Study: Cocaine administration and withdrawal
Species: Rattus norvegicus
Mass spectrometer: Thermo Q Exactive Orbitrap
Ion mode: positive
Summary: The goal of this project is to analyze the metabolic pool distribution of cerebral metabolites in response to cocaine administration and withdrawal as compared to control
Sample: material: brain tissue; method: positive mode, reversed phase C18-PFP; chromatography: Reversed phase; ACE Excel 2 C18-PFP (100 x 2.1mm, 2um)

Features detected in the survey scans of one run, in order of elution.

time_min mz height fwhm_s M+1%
1.29 269.2 3.5e4 3 -
1.29 213.0 3.4e4 13 -
1.29 246.2 2.8e4 4 -
1.29 442.2 7.3e4 2 24
1.29 205.1 4.7e4 2 -
1.29 177.1 4.1e4 2 -
1.29 172.1 2.8e4 10 -
1.29 281.9 2.6e4 2 -
1.30 376.2 1.3e5 2 12
1.30 138.4 4.3e4 2 -
1.30 368.8 3.9e4 2 -
1.30 448.7 3.9e4 2 28
1.30 200.2 3.3e4 4 -
1.30 386.3 2.7e4 3 -
1.30 253.1 2.7e4 2 -
1.30 387.1 1.2e5 2 18
1.30 161.3 5.0e4 3 -
1.30 369.8 3.6e4 2 -
1.30 298.1 3.6e4 2 -
1.30 254.3 2.9e4 3 -
1.30 83.0 2.9e4 9 -
1.31 148.1 8.2e4 2 -
1.31 290.2 3.1e4 4 -
1.32 325.0 3.5e4 2 -
1.33 193.2 5.6e4 2 -
1.33 157.2 5.4e4 2 -
1.33 189.1 3.9e4 6 -
1.33 255.9 2.7e4 2 -
1.33 194.2 2.7e4 18 -
1.33 749.0 5.1e4 2 -
1.33 113.2 4.1e4 2 -
1.33 672.0 3.8e4 3 -
1.34 916.9 1.1e5 2 -
1.34 261.9 9.2e4 2 -
1.34 240.3 7.3e4 3 -
1.34 222.2 6.5e4 2 -
1.34 269.3 5.4e4 2 31
1.35 371.0 9.8e4 2 35
1.35 261.5 6.7e4 3 -
1.35 425.7 6.5e4 2 20
1.35 421.2 3.6e4 2 31
1.35 370.1 3.4e4 3 -
1.35 614.2 3.1e4 2 -
1.35 433.7 3.0e4 2 -
1.35 206.2 7.6e4 2 -
1.35 330.0 5.6e4 2 -
1.35 402.1 3.1e4 4 33
1.36 278.1 9.0e4 2 -
1.36 203.2 4.2e4 3 -
1.37 400.0 6.3e4 2 40
1.37 361.1 8.6e4 2 31
1.37 510.1 5.2e4 3 32
1.38 364.1 4.8e4 4 -
1.38 439.8 4.3e4 2 14
1.38 530.2 3.4e4 2 41
1.38 314.4 3.4e4 3 -
1.39 383.1 1.3e5 2 20
1.39 353.7 9.4e4 2 -
1.39 180.2 7.5e4 9 -
1.39 236.1 4.1e4 2 -
1.39 101.2 4.1e4 6 -
1.39 146.2 3.5e4 11 -
1.39 408.0 3.2e4 3 -
1.39 482.9 2.8e4 2 39
1.39 314.0 2.7e4 2 -
1.39 382.0 2.6e4 2 -
1.39 258.1 8.4e4 2 -
1.39 198.1 8.3e4 3 -
1.39 150.2 7.7e4 3 -
1.39 218.1 6.5e4 2 -
1.39 226.2 6.4e4 2 -
1.39 311.1 5.0e4 2 -
1.39 353.2 5.0e4 3 -
1.39 95.3 4.6e4 9 -
1.39 485.8 4.3e4 3 -
1.39 324.9 3.9e4 3 -
1.39 141.2 3.7e4 3 -
1.39 159.1 3.2e4 5 -
1.39 322.7 3.1e4 3 -
1.40 364.8 9.6e4 2 -
1.40 220.0 2.9e4 10 -
1.40 324.5 2.8e4 4 -
1.40 335.4 2.8e4 3 -
1.40 287.2 2.6e4 3 -
1.41 357.1 7.0e4 2 31
1.41 492.1 3.3e4 2 -
1.41 230.2 2.7e4 2 -
1.41 397.1 4.9e4 2 -
1.42 259.1 6.5e4 2 -
1.42 430.2 3.2e4 2 -
1.43 208.1 5.6e4 2 -
1.44 175.2 1.0e5 2 -
1.44 190.2 3.4e4 3 -
1.44 219.1 3.0e4 3 -
1.44 330.9 2.8e4 4 -
1.44 211.0 5.8e4 2 -
1.44 343.0 5.4e4 2 -
1.44 359.9 4.8e4 2 -
1.44 176.2 4.8e4 3 -
1.44 210.0 3.2e4 6 -
